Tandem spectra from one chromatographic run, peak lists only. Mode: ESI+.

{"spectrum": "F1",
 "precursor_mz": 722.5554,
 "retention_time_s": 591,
 "mz_array": [158.9625, 164.9197, 184.0722, 200.9518, 216.9214, 226.9515, 538.5217, 539.5207, 685.4232, 722.5541],
 "intensity_array": [2, 1, 11, 4, 3, 2, 1, 3, 1, 100]}

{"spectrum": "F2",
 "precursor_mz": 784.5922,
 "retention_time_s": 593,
 "mz_array": [158.9642, 164.0104, 164.9197, 184.0719, 200.9521, 226.9509, 232.9082, 378.9133, 645.4872, 784.5902],
 "intensity_array": [4, 6, 11, 5, 5, 11, 12, 5, 9, 100]}

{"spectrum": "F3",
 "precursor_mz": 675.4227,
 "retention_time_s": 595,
 "mz_array": [123.0415, 158.9624, 200.9517, 201.9536, 216.9242, 226.9512, 268.9431, 336.9256, 404.9116, 675.4246],
 "intensity_array": [8, 16, 100, 5, 18, 29, 5, 26, 8, 90]}

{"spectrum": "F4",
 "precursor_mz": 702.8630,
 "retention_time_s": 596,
 "mz_array": [90.9761, 158.9624, 164.9197, 184.0732, 200.9498, 216.9198, 226.9507, 294.9414, 362.9248, 430.9168],
 "intensity_array": [8, 16, 5, 10, 8, 5, 100, 4, 14, 7]}

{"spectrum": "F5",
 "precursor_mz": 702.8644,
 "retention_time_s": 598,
 "mz_array": [90.9773, 123.0396, 158.9632, 184.0725, 200.9525, 226.9508, 227.9543, 294.9426, 362.9244, 430.9094],
 "intensity_array": [8, 5, 15, 7, 9, 100, 6, 5, 18, 7]}

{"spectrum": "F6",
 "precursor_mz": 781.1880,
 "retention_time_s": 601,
 "mz_array": [158.9631, 184.0734, 200.9507, 216.9216, 218.9197, 226.9519, 232.9081, 310.9312, 378.9123, 781.1882],
 "intensity_array": [4, 9, 9, 8, 4, 23, 4, 4, 3, 100]}

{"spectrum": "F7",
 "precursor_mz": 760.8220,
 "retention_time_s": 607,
 "mz_array": [158.9635, 164.0075, 200.9530, 216.9222, 218.9199, 226.9506, 352.8961, 362.9241, 420.8810, 621.4851],
 "intensity_array": [15, 19, 14, 50, 16, 100, 22, 11, 18, 13]}

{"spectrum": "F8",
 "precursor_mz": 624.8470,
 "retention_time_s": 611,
 "mz_array": [158.9635, 200.9515, 216.9227, 218.9184, 226.9510, 540.0066, 558.0184, 622.0287, 623.0319],
 "intensity_array": [5, 7, 15, 4, 25, 11, 5, 100, 18]}

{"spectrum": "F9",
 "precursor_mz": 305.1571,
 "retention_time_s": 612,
 "mz_array": [93.0697, 219.1362, 303.1421, 305.1573],
 "intensity_array": [6, 6, 31, 100]}

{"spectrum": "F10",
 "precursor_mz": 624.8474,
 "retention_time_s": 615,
 "mz_array": [90.9760, 158.9629, 200.9537, 216.9227, 226.9501, 455.9874, 475.9925, 540.0055, 622.0287, 623.0328],
 "intensity_array": [4, 10, 5, 17, 26, 4, 4, 13, 100, 18]}

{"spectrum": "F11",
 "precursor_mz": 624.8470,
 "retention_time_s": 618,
 "mz_array": [90.9769, 158.9641, 200.9516, 216.9232, 226.9506, 477.9925, 540.0094, 558.4837, 622.0286, 623.0302],
 "intensity_array": [5, 10, 6, 15, 21, 6, 11, 18, 100, 20]}

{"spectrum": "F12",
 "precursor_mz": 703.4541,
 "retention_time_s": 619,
 "mz_array": [90.9773, 123.0424, 158.9637, 200.9525, 216.9211, 226.9507, 362.9252, 430.9155, 701.4279, 703.4526],
 "intensity_array": [6, 3, 12, 5, 7, 74, 8, 3, 5, 100]}

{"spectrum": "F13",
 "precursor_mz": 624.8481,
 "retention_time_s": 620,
 "mz_array": [158.9639, 200.9520, 216.9217, 218.9173, 226.9514, 477.9899, 540.0058, 558.0172, 622.0278, 623.0273],
 "intensity_array": [16, 8, 23, 4, 29, 6, 11, 4, 100, 17]}

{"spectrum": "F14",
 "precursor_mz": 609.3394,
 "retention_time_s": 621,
 "mz_array": [90.9767, 123.0418, 158.9631, 181.0838, 200.9515, 216.9221, 226.9517, 336.9245, 607.3245, 609.3399],
 "intensity_array": [2, 1, 3, 1, 35, 3, 5, 6, 8, 100]}

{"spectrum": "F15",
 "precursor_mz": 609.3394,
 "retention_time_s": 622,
 "mz_array": [90.9781, 123.0420, 158.9653, 200.9516, 201.9549, 216.9211, 226.9498, 336.9267, 607.3228, 609.3406],
 "intensity_array": [2, 3, 3, 42, 2, 2, 6, 7, 8, 100]}

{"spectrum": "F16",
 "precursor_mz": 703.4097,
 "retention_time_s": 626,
 "mz_array": [90.9764, 158.9646, 226.9510, 294.9380, 362.9237, 645.3712, 671.3843, 672.3887, 701.4185, 703.4128],
 "intensity_array": [7, 26, 100, 8, 15, 10, 56, 22, 7, 16]}

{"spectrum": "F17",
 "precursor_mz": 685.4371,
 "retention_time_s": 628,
 "mz_array": [123.0411, 158.9623, 181.0841, 200.9518, 206.8935, 216.9218, 218.9205, 226.9505, 237.1101, 685.4366],
 "intensity_array": [5, 11, 5, 5, 6, 37, 13, 35, 6, 100]}

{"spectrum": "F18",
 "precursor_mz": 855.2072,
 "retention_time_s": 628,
 "mz_array": [158.9610, 200.9516, 216.9249, 226.9508, 310.9280, 378.9159, 446.8987, 514.8839, 853.7021, 855.2072],
 "intensity_array": [9, 7, 15, 39, 11, 17, 7, 8, 21, 100]}

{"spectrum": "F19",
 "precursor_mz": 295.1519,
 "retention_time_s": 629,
 "mz_array": [90.9766, 158.9628, 179.0672, 195.0963, 207.0992, 226.9505, 235.0928, 237.1120, 293.1736, 295.1494],
 "intensity_array": [100, 52, 22, 10, 11, 11, 19, 29, 8, 15]}

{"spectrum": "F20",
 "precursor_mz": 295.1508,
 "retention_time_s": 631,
 "mz_array": [90.9763, 123.0414, 158.9636, 179.0677, 195.0998, 235.0897, 235.1306, 237.1097, 293.1345, 295.1491],
 "intensity_array": [100, 8, 30, 29, 8, 9, 13, 24, 8, 11]}

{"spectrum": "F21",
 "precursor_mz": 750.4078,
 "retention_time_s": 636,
 "mz_array": [216.9221, 226.9520, 709.3806, 710.3835, 711.3802, 712.3842],
 "intensity_array": [8, 7, 100, 49, 50, 23]}

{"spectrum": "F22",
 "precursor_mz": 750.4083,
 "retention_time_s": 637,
 "mz_array": [216.9231, 226.9515, 693.3546, 709.3811, 710.3851, 711.3804, 712.3835, 713.3864],
 "intensity_array": [4, 4, 3, 100, 48, 52, 19, 3]}

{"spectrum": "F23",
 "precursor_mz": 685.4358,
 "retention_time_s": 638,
 "mz_array": [90.9761, 123.0406, 158.9641, 200.9525, 216.9223, 218.9194, 226.9518, 352.9010, 683.6266, 685.4369],
 "intensity_array": [4, 5, 13, 5, 30, 11, 28, 4, 5, 100]}

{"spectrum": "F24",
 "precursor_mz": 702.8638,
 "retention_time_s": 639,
 "mz_array": [90.9760, 158.9641, 216.9249, 226.9512, 227.9543, 294.9388, 362.9249, 637.4780, 638.4793, 671.3784],
 "intensity_array": [8, 18, 6, 100, 5, 3, 13, 10, 3, 5]}

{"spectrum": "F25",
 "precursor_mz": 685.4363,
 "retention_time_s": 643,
 "mz_array": [90.9779, 158.9627, 200.9512, 216.9217, 218.9181, 226.9508, 237.1091, 352.8976, 683.6234, 685.4357],
 "intensity_array": [7, 8, 7, 32, 8, 26, 4, 6, 6, 100]}

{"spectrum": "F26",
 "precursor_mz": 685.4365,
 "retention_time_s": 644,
 "mz_array": [90.9763, 158.9628, 193.0834, 216.9230, 218.9213, 226.9506, 352.8985, 683.4361, 683.6278, 685.4362],
 "intensity_array": [7, 8, 4, 29, 9, 29, 6, 4, 4, 100]}

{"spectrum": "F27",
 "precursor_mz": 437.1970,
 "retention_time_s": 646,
 "mz_array": [90.9758, 123.0405, 175.0356, 179.1023, 193.0819, 209.0790, 223.0959, 293.1363, 435.2381, 437.1935],
 "intensity_array": [17, 13, 16, 11, 13, 16, 12, 11, 11, 100]}

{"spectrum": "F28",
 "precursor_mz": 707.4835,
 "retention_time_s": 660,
 "mz_array": [90.9756, 123.0406, 158.9636, 216.9238, 218.9213, 226.9519, 639.4969, 640.4994, 641.5028, 669.3954],
 "intensity_array": [4, 4, 6, 5, 4, 11, 100, 43, 10, 4]}

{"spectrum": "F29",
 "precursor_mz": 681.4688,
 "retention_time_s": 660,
 "mz_array": [123.0421, 158.9610, 200.9534, 216.9230, 218.9196, 226.9508, 237.1101, 613.4798, 614.4836, 615.4852],
 "intensity_array": [8, 7, 10, 23, 9, 25, 6, 100, 40, 13]}

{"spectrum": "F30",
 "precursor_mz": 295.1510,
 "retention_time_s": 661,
 "mz_array": [90.9764, 123.0395, 158.9637, 179.0693, 195.1022, 226.9473, 235.0981, 235.1278, 237.1107, 295.1522],
 "intensity_array": [100, 12, 42, 10, 7, 8, 6, 6, 26, 13]}

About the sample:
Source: Mus musculus
Mass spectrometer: maXis
Preparation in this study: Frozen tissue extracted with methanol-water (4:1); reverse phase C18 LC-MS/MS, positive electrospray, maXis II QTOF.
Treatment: gavage of labeled Leu-CA
Material: small intestine
Sex: female
Method: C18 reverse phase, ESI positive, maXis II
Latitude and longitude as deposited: 32.88 N, 117.23 W
Medium: normal chow
Extract: methanol-water (4:1)
Study: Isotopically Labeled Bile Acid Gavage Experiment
